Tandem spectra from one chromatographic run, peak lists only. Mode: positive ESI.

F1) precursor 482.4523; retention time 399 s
467.3817 (6), 466.3798 (26), 465.3784 (100), 315.2893 (6), 284.1810 (6), 283.1757 (36), 271.2614 (5), 221.1360 (6), 177.1120 (6), 133.0859 (15)

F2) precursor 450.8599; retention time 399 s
448.8414 (66), 448.3362 (59), 442.8018 (100), 442.3016 (94), 440.3278 (74), 439.8263 (98), 351.6981 (43), 351.1978 (49), 177.1109 (52), 133.0873 (44)

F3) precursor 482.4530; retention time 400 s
466.3814 (38), 465.3792 (100), 315.2880 (6), 284.1814 (11), 283.1759 (57), 271.2603 (8), 265.1638 (6), 221.1345 (7), 177.1116 (19), 133.0858 (25)

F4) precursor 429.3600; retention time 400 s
329.1886 (51), 221.1368 (55), 210.1151 (60), 199.1214 (72), 188.1001 (80), 177.1101 (95), 155.0990 (81), 144.0753 (72), 133.0868 (100), 124.0763 (40)

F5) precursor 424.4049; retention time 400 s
408.3388 (21), 407.3369 (100), 318.1970 (8), 301.2762 (7), 257.2469 (6), 240.1568 (7), 239.1497 (30), 221.1381 (10), 177.1124 (9), 133.0864 (32)

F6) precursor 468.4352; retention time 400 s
452.3653 (29), 451.3627 (100), 362.7243 (19), 362.2209 (29), 284.1790 (18), 283.1743 (45), 257.2461 (24), 178.1197 (16), 177.1132 (47), 133.0853 (40)

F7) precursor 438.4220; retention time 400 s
422.3573 (26), 421.3520 (100), 240.1528 (8), 239.1497 (69), 221.1394 (6), 199.1231 (4), 195.1221 (4), 183.2079 (5), 177.1126 (10), 133.0856 (24)

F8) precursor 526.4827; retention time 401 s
511.4057 (7), 510.4088 (32), 509.4048 (100), 328.2036 (5), 327.2013 (58), 315.2883 (9), 271.2646 (7), 221.1379 (11), 177.1115 (15), 133.0856 (20)

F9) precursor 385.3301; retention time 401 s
383.3435 (75), 361.1164 (100), 324.7065 (88), 265.1635 (78), 179.0888 (72), 151.0638 (94), 142.0771 (81), 133.0855 (75), 132.0490 (78), 102.0670 (72)

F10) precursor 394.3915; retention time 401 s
378.3321 (27), 377.3257 (100), 305.2142 (5), 196.1276 (12), 195.1227 (90), 183.2137 (11), 177.1135 (21), 135.1167 (4), 133.0844 (32), 127.1486 (4)

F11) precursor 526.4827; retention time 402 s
511.4131 (6), 510.4070 (36), 509.4051 (100), 328.2059 (9), 327.2014 (34), 315.2905 (6), 283.1754 (7), 221.1387 (12), 177.1118 (14), 133.0854 (14)

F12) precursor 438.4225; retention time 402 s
423.3588 (6), 422.3554 (33), 421.3518 (100), 271.2639 (5), 241.1549 (5), 240.1532 (12), 239.1488 (94), 183.2133 (7), 177.1119 (13), 133.0851 (18)

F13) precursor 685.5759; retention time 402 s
504.3076 (25), 503.3069 (41), 315.2884 (28), 309.1927 (16), 271.2629 (31), 265.1628 (30), 221.1377 (35), 183.2136 (25), 177.1118 (100), 133.0860 (92)

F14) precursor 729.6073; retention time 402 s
548.3341 (48), 547.3298 (56), 315.2865 (47), 309.1939 (38), 271.2633 (36), 265.1637 (39), 221.1375 (26), 183.2089 (29), 177.1113 (100), 133.0861 (41)

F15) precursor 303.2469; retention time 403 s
202.1504 (2), 201.1477 (16), 173.0845 (2), 146.0880 (12), 145.0867 (100), 135.0288 (3), 117.0181 (4), 109.0686 (2), 99.0090 (3), 89.0237 (3)

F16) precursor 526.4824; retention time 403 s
511.4122 (5), 510.4081 (30), 509.4047 (100), 328.2055 (12), 327.2011 (63), 315.2881 (6), 309.1946 (5), 283.1755 (6), 177.1108 (11), 133.0861 (15)

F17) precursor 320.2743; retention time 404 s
318.7084 (6), 318.2050 (8), 303.2174 (4), 229.1456 (3), 219.1591 (3), 202.1517 (5), 201.1483 (35), 146.0893 (14), 145.0857 (100), 100.9908 (3)

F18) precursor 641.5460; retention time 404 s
459.2822 (36), 338.1068 (14), 337.1045 (95), 326.2025 (14), 325.1987 (100), 271.2629 (14), 265.1669 (12), 221.1377 (16), 177.1107 (20), 133.0855 (23)

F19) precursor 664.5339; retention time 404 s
661.5232 (12), 661.2983 (4), 660.5145 (5), 644.4929 (8), 366.1423 (11), 365.1357 (100), 343.1531 (4), 326.2034 (10), 325.1986 (65), 163.0742 (10)

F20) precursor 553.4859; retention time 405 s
509.3990 (13), 372.2335 (12), 371.2262 (100), 315.2885 (14), 283.1701 (18), 271.2632 (24), 221.1394 (24), 183.2098 (14), 177.1114 (38), 133.0851 (50)

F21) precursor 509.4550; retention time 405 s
328.2045 (18), 327.2006 (83), 315.2898 (12), 271.2618 (11), 239.1480 (15), 221.1381 (12), 183.2088 (11), 177.1126 (31), 133.0862 (100), 127.1480 (10)

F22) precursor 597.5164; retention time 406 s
416.2589 (30), 415.2515 (90), 315.2902 (42), 271.2642 (37), 265.1666 (30), 227.2389 (31), 221.1400 (74), 183.2112 (39), 177.1136 (66), 133.0851 (100)

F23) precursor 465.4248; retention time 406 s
315.2940 (10), 284.1784 (21), 283.1743 (100), 271.2633 (10), 265.1635 (17), 239.1488 (24), 221.1398 (12), 183.2105 (16), 177.1131 (25), 133.0859 (65)

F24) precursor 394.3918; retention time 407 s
379.3297 (3), 378.3293 (17), 377.3264 (70), 197.1293 (3), 196.1267 (13), 195.1230 (100), 183.2090 (6), 177.1122 (11), 151.0973 (3), 133.0874 (12)

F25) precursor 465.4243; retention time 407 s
284.1758 (18), 283.1750 (100), 271.2643 (15), 239.1493 (20), 221.1379 (11), 183.2098 (19), 177.1122 (42), 135.1033 (8), 133.0856 (51), 127.1480 (8)

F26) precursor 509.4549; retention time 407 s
328.2059 (21), 327.2003 (100), 315.2910 (13), 283.1738 (16), 271.2636 (14), 239.1499 (16), 221.1353 (19), 177.1123 (50), 133.0858 (89), 117.0929 (15)

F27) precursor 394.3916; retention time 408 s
379.3327 (4), 378.3289 (20), 377.3258 (81), 196.1257 (8), 195.1224 (100), 183.2109 (3), 177.1122 (6), 151.0957 (4), 133.0857 (22), 113.1315 (3)

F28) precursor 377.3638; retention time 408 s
347.1615 (4), 227.2428 (5), 196.1238 (11), 195.1224 (100), 183.2095 (5), 177.1126 (18), 151.0969 (12), 141.1622 (6), 133.0860 (36), 113.1325 (6)

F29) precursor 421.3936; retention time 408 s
329.1533 (5), 240.1542 (10), 239.1488 (100), 221.1394 (5), 196.1220 (5), 195.1195 (17), 183.2109 (9), 177.1109 (9), 151.0964 (7), 133.0865 (42)

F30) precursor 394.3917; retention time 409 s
379.3359 (3), 378.3297 (20), 377.3256 (100), 197.1250 (3), 196.1252 (14), 195.1229 (97), 183.2105 (2), 177.1125 (11), 151.0962 (4), 133.0860 (17)

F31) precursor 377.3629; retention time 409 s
333.2938 (7), 197.1269 (7), 196.1252 (19), 195.1222 (100), 193.0615 (4), 177.1120 (14), 151.0977 (10), 134.0869 (4), 133.0866 (34), 127.1459 (11)

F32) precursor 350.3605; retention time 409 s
334.3080 (6), 333.3006 (36), 329.0522 (3), 230.1490 (3), 227.2324 (2), 152.0996 (8), 151.0966 (100), 133.0856 (20), 127.1468 (4), 105.0320 (2)

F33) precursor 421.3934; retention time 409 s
419.2805 (6), 391.6944 (7), 271.2607 (5), 240.1517 (15), 239.1497 (100), 195.1244 (7), 177.1124 (25), 152.0967 (5), 134.0900 (5), 133.0868 (62)

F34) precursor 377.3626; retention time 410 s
356.2215 (5), 196.1243 (12), 195.1230 (100), 183.2111 (10), 178.1110 (7), 177.1142 (7), 151.0970 (19), 133.0856 (36), 127.1490 (6), 107.0719 (6)

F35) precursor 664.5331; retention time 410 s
662.5038 (36), 661.5275 (33), 660.5122 (49), 645.4883 (44), 462.2758 (42), 369.0252 (31), 366.1480 (42), 365.1325 (100), 355.2751 (33), 325.1977 (44)

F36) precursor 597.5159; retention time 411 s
415.2520 (66), 371.2264 (24), 353.2116 (19), 316.2971 (26), 315.2973 (30), 221.1386 (40), 183.2091 (33), 178.1183 (29), 177.1108 (97), 133.0860 (100)

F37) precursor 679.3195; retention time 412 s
676.4540 (3), 635.4034 (3), 508.3616 (2), 367.1331 (3), 366.1389 (21), 365.1371 (100), 339.1200 (3), 338.1103 (8), 337.2132 (3), 337.1042 (44)

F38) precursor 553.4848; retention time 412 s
372.2297 (16), 371.2292 (95), 315.2879 (19), 283.1769 (26), 271.2631 (36), 265.1601 (20), 221.1400 (62), 183.2092 (56), 177.1111 (62), 133.0854 (100)

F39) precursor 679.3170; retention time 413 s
677.4847 (7), 635.4040 (3), 382.1872 (3), 367.1437 (6), 366.1378 (30), 365.1359 (100), 338.1057 (10), 337.1050 (43), 245.1189 (3), 133.0906 (3)

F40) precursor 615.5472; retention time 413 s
599.4585 (14), 598.4614 (32), 597.4540 (100), 415.2530 (50), 353.2171 (10), 315.2909 (22), 221.1386 (24), 183.2078 (9), 177.1130 (21), 133.0858 (17)

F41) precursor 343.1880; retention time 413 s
341.2633 (4), 341.2213 (6), 333.0749 (4), 327.1975 (4), 311.1826 (5), 192.1647 (4), 164.0792 (15), 163.0755 (100), 106.0361 (4), 105.0340 (36)

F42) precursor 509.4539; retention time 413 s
465.3722 (13), 328.2134 (30), 327.2013 (100), 283.1705 (25), 227.2372 (15), 222.1414 (14), 183.2098 (26), 178.1092 (13), 177.1121 (34), 133.0857 (50)

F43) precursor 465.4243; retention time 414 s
315.2874 (7), 284.1838 (11), 283.1754 (100), 239.1505 (15), 227.2325 (12), 221.1393 (7), 195.1256 (13), 183.2112 (8), 177.1128 (21), 133.0866 (56)

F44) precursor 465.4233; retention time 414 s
421.3585 (14), 315.2902 (10), 284.1789 (14), 283.1750 (100), 221.1397 (18), 195.1198 (10), 184.2148 (10), 183.2090 (19), 177.1118 (77), 133.0847 (29)

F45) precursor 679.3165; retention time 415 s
677.4752 (29), 619.2073 (3), 367.1350 (4), 366.1390 (22), 365.1355 (100), 339.1136 (5), 338.1082 (17), 337.1051 (64), 190.1280 (3), 160.9939 (7)

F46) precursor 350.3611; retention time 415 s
335.3074 (2), 334.3026 (6), 333.2990 (17), 183.2103 (5), 152.0998 (10), 151.1468 (2), 151.0967 (100), 133.0854 (9), 107.0714 (2), 89.0622 (2)

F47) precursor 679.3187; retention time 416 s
677.4803 (15), 439.3512 (3), 407.0580 (3), 367.1444 (5), 366.1397 (26), 365.1369 (100), 338.1084 (12), 337.1042 (45), 183.0776 (2), 105.0328 (3)

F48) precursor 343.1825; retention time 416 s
341.2556 (6), 334.2077 (6), 317.1732 (5), 301.1636 (6), 195.0971 (5), 164.0774 (18), 163.0754 (100), 162.9979 (6), 106.0355 (11), 105.0327 (47)

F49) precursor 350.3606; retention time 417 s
336.3082 (4), 335.2946 (3), 334.3026 (8), 333.2985 (23), 271.2614 (2), 183.2159 (3), 152.1006 (4), 151.0965 (100), 133.0866 (12), 127.1492 (3)

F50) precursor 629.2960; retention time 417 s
480.9310 (66), 431.3574 (56), 409.1210 (56), 358.8189 (54), 338.8616 (59), 337.1058 (59), 261.1122 (100), 211.2154 (68), 177.1119 (59), 105.0337 (68)

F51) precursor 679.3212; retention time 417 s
677.4820 (12), 367.1441 (4), 366.1396 (20), 365.2916 (3), 365.1348 (100), 339.1084 (9), 338.1073 (19), 337.1056 (58), 314.1178 (3), 164.0784 (3)

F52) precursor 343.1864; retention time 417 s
341.1639 (5), 340.7153 (5), 337.0999 (5), 311.2105 (5), 180.1812 (5), 177.1649 (5), 164.0785 (16), 163.0755 (100), 153.0298 (5), 105.0339 (51)

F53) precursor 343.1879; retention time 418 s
340.7309 (2), 186.1329 (3), 164.0788 (16), 163.0755 (100), 162.8888 (3), 123.0442 (2), 109.0974 (2), 106.0358 (4), 105.0334 (21), 95.0900 (3)

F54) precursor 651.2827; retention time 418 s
368.1511 (4), 366.1414 (11), 366.0370 (4), 365.1336 (13), 363.3147 (4), 339.1086 (13), 338.1078 (29), 337.1041 (100), 210.8776 (4), 163.0729 (5)

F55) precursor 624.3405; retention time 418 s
427.1744 (16), 369.1318 (13), 337.1013 (16), 325.2045 (8), 261.1070 (10), 222.1203 (12), 221.1169 (36), 164.0807 (19), 163.0747 (100), 105.0335 (53)

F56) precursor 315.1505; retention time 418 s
303.1838 (5), 291.9438 (8), 202.1609 (7), 177.0856 (7), 162.1057 (9), 150.0637 (18), 149.0602 (100), 106.0368 (10), 105.0334 (52)

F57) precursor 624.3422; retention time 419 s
621.4287 (3), 427.1787 (5), 370.1385 (6), 369.1320 (14), 337.1037 (6), 222.1174 (5), 221.1187 (30), 164.0790 (11), 163.0753 (100), 105.0328 (19)

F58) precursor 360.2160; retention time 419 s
341.1823 (2), 221.1213 (2), 164.0780 (13), 163.0754 (100), 106.0370 (4), 105.0331 (33)

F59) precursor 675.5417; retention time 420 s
673.5168 (3), 366.1376 (14), 365.1357 (100), 360.1841 (3), 343.1523 (3), 338.1057 (6), 337.1060 (50), 163.0766 (2), 133.0859 (4), 105.0328 (2)

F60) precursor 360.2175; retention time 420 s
329.7124 (3), 261.1544 (3), 261.0676 (3), 239.0742 (2), 165.0818 (3), 164.0788 (12), 163.0751 (100), 119.0870 (3), 111.0814 (2), 105.0334 (18)

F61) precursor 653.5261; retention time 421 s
644.9555 (5), 385.2559 (3), 365.1387 (4), 339.1100 (3), 338.1095 (22), 337.1053 (100), 335.9583 (3), 311.2537 (2), 177.1210 (3), 117.0907 (3)

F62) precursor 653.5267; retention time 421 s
647.4138 (3), 645.4524 (3), 644.9494 (5), 446.3340 (2), 366.1403 (2), 365.1376 (10), 339.1151 (4), 338.1067 (33), 337.1043 (100), 177.1139 (2)

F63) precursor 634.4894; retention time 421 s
632.4518 (36), 632.2365 (16), 631.9490 (100), 631.4468 (84), 631.2387 (16), 625.9284 (15), 622.9448 (25), 411.1376 (19), 337.1070 (18), 221.1390 (16)

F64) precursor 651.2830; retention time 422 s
645.4701 (6), 644.9497 (7), 644.9414 (6), 532.3558 (5), 397.2342 (5), 365.1359 (12), 339.1097 (8), 338.1064 (30), 337.1046 (100), 177.1136 (6)

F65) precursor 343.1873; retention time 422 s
340.0264 (7), 291.1595 (5), 233.2258 (7), 232.9716 (5), 217.0543 (5), 164.0776 (10), 163.1223 (5), 163.0752 (100), 106.0363 (6), 105.0333 (45)

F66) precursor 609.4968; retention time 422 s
603.4022 (26), 601.4272 (63), 600.9200 (87), 395.3656 (64), 365.1320 (26), 267.1593 (28), 221.1196 (24), 163.0764 (100), 144.0759 (24), 133.0845 (47)

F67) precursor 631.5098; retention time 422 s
629.2352 (100), 623.4464 (8), 507.2024 (12), 410.1202 (13), 409.1250 (36), 385.1584 (8), 337.1044 (8), 263.1109 (12), 261.1086 (40), 133.0858 (9)

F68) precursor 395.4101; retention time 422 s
378.3280 (40), 377.3260 (100), 337.0983 (11), 255.2120 (17), 195.1229 (48), 183.2097 (25), 173.1323 (11), 145.1015 (11), 133.0876 (28), 131.0880 (13)

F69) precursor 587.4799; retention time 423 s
584.4719 (29), 582.3881 (47), 581.8920 (30), 579.4108 (82), 578.9125 (100), 377.2222 (39), 327.7625 (36), 221.1429 (36), 141.1622 (28), 133.0873 (65)

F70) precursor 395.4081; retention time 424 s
378.3351 (13), 377.3280 (58), 255.2128 (12), 196.1268 (13), 195.1227 (100), 177.1136 (16), 147.1190 (14), 145.1014 (17), 133.0866 (24), 111.1184 (14)

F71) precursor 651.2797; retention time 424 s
592.3770 (4), 503.7819 (4), 387.7540 (3), 366.1402 (6), 365.1365 (19), 339.1029 (4), 338.1079 (22), 337.1041 (100), 261.1129 (4), 155.1450 (4)

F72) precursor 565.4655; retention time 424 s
559.8760 (36), 559.3734 (19), 558.4047 (17), 557.9020 (25), 557.3985 (81), 556.8978 (100), 329.3071 (12), 177.1153 (21), 155.0992 (16), 133.0858 (19)

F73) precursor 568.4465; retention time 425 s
566.9169 (13), 566.4169 (35), 565.9126 (100), 565.4094 (90), 559.8757 (14), 559.3764 (10), 557.3955 (20), 556.8976 (31), 177.1096 (10), 133.0871 (10)

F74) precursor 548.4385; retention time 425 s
546.8812 (31), 546.3791 (56), 545.8747 (100), 545.3499 (9), 538.3699 (9), 537.8615 (13), 537.3597 (22), 337.1058 (13), 333.1850 (12), 221.1420 (12)

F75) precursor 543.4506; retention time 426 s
538.3612 (13), 537.8643 (22), 537.3599 (38), 535.8912 (21), 535.3891 (44), 534.8845 (100), 337.1067 (10), 177.1115 (15), 133.0855 (20), 102.0658 (9)

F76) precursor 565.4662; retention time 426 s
559.8772 (64), 559.3737 (100), 556.8918 (55), 528.2446 (38), 518.8099 (40), 507.1696 (37), 490.8441 (38), 424.7678 (42), 337.1063 (75), 125.0815 (44)

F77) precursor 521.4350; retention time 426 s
515.8507 (18), 515.3509 (16), 514.3696 (10), 513.3714 (33), 512.8715 (100), 417.7369 (9), 377.2193 (9), 306.2465 (9), 133.0856 (17), 113.0578 (7)

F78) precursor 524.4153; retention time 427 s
522.8889 (15), 522.3853 (28), 521.8868 (100), 521.3856 (96), 515.8507 (28), 515.3489 (48), 513.8741 (22), 513.3704 (69), 512.8699 (65), 133.0863 (24)

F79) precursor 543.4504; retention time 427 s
541.4513 (56), 537.3618 (58), 535.3963 (100), 534.8903 (83), 509.9925 (35), 337.1049 (92), 328.2592 (32), 243.1155 (32), 208.0233 (35), 133.0837 (54)

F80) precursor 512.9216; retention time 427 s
511.2986 (100), 504.3557 (45), 417.2374 (33), 415.2601 (73), 406.2505 (46), 330.3048 (34), 254.1465 (35), 241.2530 (53), 177.1111 (45), 133.0876 (51)

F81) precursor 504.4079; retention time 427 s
502.8507 (34), 502.3487 (82), 501.8489 (100), 501.3160 (13), 494.3440 (18), 493.8341 (23), 493.3367 (59), 243.1506 (14), 177.1124 (21), 133.0856 (23)

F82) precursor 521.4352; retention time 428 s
515.8545 (22), 515.3497 (47), 513.8780 (35), 513.3755 (68), 512.8696 (100), 396.1813 (27), 377.2208 (26), 272.1502 (24), 252.1601 (22), 133.0861 (29)

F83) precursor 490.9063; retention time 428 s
482.3396 (89), 395.2263 (55), 392.7548 (100), 265.1659 (42), 241.2498 (32), 221.1406 (55), 166.0941 (32), 155.0981 (32), 133.0870 (66), 107.0762 (32)

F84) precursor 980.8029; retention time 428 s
978.6081 (77), 963.6848 (100), 948.9084 (77), 793.8978 (89), 779.5328 (71), 407.9294 (74), 219.1246 (69), 177.1129 (69), 157.0677 (74), 133.0861 (66)

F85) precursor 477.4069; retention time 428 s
471.8229 (25), 471.3222 (63), 469.8428 (28), 469.3470 (64), 468.8443 (100), 373.2150 (10), 370.7351 (15), 362.2236 (14), 285.2792 (10), 133.0857 (8)

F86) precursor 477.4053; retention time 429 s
472.3253 (10), 471.8246 (18), 471.3228 (67), 469.8463 (27), 469.3470 (70), 468.8450 (100), 373.7126 (11), 373.2092 (9), 370.7352 (8), 362.2199 (10)

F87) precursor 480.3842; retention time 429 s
478.3593 (23), 477.8589 (35), 477.3586 (34), 472.3215 (24), 471.8245 (62), 471.3225 (100), 469.8485 (26), 469.3456 (65), 468.8452 (53), 373.2158 (17)

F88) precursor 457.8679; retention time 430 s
455.3473 (19), 450.3107 (14), 449.8096 (61), 449.3111 (100), 447.8263 (17), 447.3323 (56), 446.8315 (57), 438.3172 (15), 351.1985 (24), 177.1106 (21)

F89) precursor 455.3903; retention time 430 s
449.8098 (39), 449.3103 (72), 447.8372 (17), 447.3335 (45), 446.8327 (100), 438.3177 (11), 351.1981 (17), 340.2056 (14), 177.1115 (9), 133.0865 (15)

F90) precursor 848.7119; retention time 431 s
833.6071 (17), 832.6063 (68), 831.6025 (100), 353.2263 (22), 286.2834 (17), 285.2780 (38), 190.9978 (14), 177.1101 (21), 133.0858 (42), 95.0512 (13)

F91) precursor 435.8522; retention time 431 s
428.8030 (12), 428.2974 (14), 427.7978 (35), 427.2960 (100), 425.8163 (15), 425.3173 (27), 424.8192 (28), 329.6880 (14), 329.1861 (50), 133.0860 (24)

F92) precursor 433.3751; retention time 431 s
427.7965 (55), 427.2960 (100), 426.3198 (17), 425.8220 (23), 425.3210 (51), 424.8196 (76), 416.8023 (17), 352.2442 (22), 329.1865 (22), 318.1930 (15)

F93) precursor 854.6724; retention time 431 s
852.6373 (48), 851.6277 (94), 850.6417 (100), 849.6365 (28), 664.2973 (27), 473.2488 (29), 407.0659 (26), 365.1302 (26), 299.1417 (27), 133.0859 (30)

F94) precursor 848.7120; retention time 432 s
846.5567 (23), 832.6164 (45), 831.6047 (100), 607.3314 (28), 421.0146 (22), 358.9960 (21), 333.1655 (21), 299.1934 (33), 247.0119 (23), 101.0571 (20)

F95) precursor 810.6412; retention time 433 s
808.6202 (18), 807.6099 (51), 806.6068 (100), 789.6064 (23), 645.2457 (20), 435.3557 (15), 390.2594 (15), 338.1155 (16), 313.0335 (15), 263.2309 (18)

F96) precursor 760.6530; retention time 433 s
745.5601 (16), 744.5541 (56), 743.5506 (100), 329.3081 (11), 285.2779 (37), 265.1631 (20), 221.1351 (18), 177.1124 (16), 161.1147 (11), 133.0852 (26)

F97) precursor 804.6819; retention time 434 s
788.5856 (28), 787.5724 (100), 591.3688 (32), 455.9540 (29), 365.1389 (46), 353.2184 (30), 221.1444 (46), 133.0819 (42), 117.0899 (37), 107.0453 (29)

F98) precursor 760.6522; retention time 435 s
744.5556 (60), 743.5497 (100), 547.3304 (24), 449.3016 (36), 350.7193 (20), 329.3063 (21), 309.1901 (30), 285.2699 (32), 168.0986 (19), 133.0846 (25)

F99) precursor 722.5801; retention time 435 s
720.5728 (27), 719.5634 (80), 718.5525 (100), 706.3791 (28), 702.5384 (53), 701.5682 (32), 407.3069 (31), 281.0978 (28), 265.1570 (30), 243.1184 (25)

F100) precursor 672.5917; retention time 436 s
657.5028 (11), 656.5030 (39), 655.4987 (100), 459.2773 (14), 329.3057 (16), 285.2781 (26), 265.1651 (14), 221.1375 (12), 177.1109 (25), 133.0854 (29)

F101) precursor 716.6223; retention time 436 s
700.5355 (65), 699.5262 (100), 415.2501 (18), 397.2424 (18), 329.3051 (27), 285.2773 (23), 266.1680 (13), 265.1738 (13), 177.1155 (28), 133.0854 (41)

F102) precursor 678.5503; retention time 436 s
675.5229 (4), 674.5326 (7), 658.5035 (3), 367.1423 (3), 366.1398 (25), 365.1358 (100), 339.1064 (4), 338.1081 (9), 337.1046 (46), 177.1124 (3)

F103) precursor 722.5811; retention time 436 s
704.4148 (35), 617.5310 (34), 381.1107 (100), 365.1411 (49), 361.2561 (45), 337.1036 (35), 279.8392 (34), 278.1688 (37), 178.1110 (34), 124.0475 (37)

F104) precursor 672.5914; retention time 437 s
657.5065 (12), 656.5000 (27), 655.4979 (100), 459.2803 (9), 329.3052 (10), 309.1899 (7), 285.2776 (16), 221.1383 (14), 177.1114 (14), 133.0857 (20)

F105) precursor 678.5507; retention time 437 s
676.5443 (3), 674.9994 (2), 406.3246 (2), 366.1389 (24), 365.1369 (100), 339.1069 (2), 338.1086 (12), 337.1048 (44), 305.2386 (2), 101.0612 (2)

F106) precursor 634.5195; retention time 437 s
632.5035 (74), 631.5099 (100), 614.4753 (81), 595.7314 (57), 289.1414 (62), 243.1278 (60), 177.1166 (81), 149.0643 (67), 143.0861 (57), 123.1193 (60)

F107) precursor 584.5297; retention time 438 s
569.4524 (7), 568.4515 (41), 567.4482 (100), 479.3940 (7), 371.2309 (10), 329.3056 (7), 285.2769 (12), 221.1383 (12), 177.1125 (11), 133.0855 (12)

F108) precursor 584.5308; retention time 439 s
569.4502 (6), 568.4492 (41), 567.4467 (100), 371.2283 (19), 329.3049 (13), 285.2782 (14), 265.1633 (4), 221.1394 (9), 177.1118 (20), 133.0854 (20)

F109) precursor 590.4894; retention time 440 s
587.4774 (100), 480.2687 (44), 393.3513 (65), 309.1167 (39), 297.0137 (39), 245.1500 (39), 228.1296 (44), 197.1158 (39), 169.1029 (39), 155.1028 (46)

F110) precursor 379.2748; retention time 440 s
251.0869 (23), 250.0868 (100), 233.0780 (11), 232.0748 (41), 204.0807 (32), 203.0735 (18), 178.0759 (13), 177.0696 (10), 176.0625 (16), 105.0341 (9)

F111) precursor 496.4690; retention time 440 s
481.3979 (4), 480.3961 (28), 479.3932 (100), 329.3077 (8), 286.2778 (4), 285.2789 (9), 283.1758 (16), 221.1378 (6), 177.1120 (13), 133.0859 (23)

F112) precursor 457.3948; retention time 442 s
437.3697 (75), 339.2169 (49), 286.9581 (51), 205.1229 (47), 203.1345 (43), 159.1149 (42), 143.0837 (47), 141.1142 (100), 133.0814 (42), 103.0556 (45)

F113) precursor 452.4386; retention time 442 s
437.3721 (9), 436.3700 (25), 435.3688 (100), 285.2781 (7), 241.2520 (5), 240.1496 (5), 239.1481 (36), 221.1423 (5), 177.1129 (14), 133.0862 (17)

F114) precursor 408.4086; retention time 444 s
393.3488 (5), 392.3451 (23), 391.3413 (100), 285.2777 (10), 197.2281 (4), 196.1255 (7), 195.1225 (42), 177.1117 (16), 151.0951 (4), 133.0857 (30)

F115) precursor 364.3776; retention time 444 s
355.0254 (5), 348.3198 (10), 347.3163 (61), 347.2354 (5), 244.1145 (5), 163.0706 (6), 152.1001 (5), 151.0967 (100), 133.0881 (13), 99.1159 (9)

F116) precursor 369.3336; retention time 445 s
367.7314 (28), 367.3423 (16), 367.1418 (100), 366.1432 (20), 352.1502 (25), 333.2125 (21), 224.8650 (21), 207.1409 (25), 165.9658 (24), 159.1165 (25)

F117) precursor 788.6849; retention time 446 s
745.1077 (54), 509.7701 (54), 462.1048 (54), 447.2673 (56), 345.7292 (56), 331.1980 (54), 231.1956 (100), 173.1555 (98), 159.1450 (61), 117.0864 (66)

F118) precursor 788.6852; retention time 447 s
349.2541 (28), 314.3755 (30), 289.2372 (50), 233.2087 (32), 232.1987 (27), 231.1939 (86), 184.8874 (27), 179.0729 (26), 173.1542 (100), 115.1104 (49)

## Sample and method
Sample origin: Homo sapiens
Instrument: maXis
Material: skin swab
Title: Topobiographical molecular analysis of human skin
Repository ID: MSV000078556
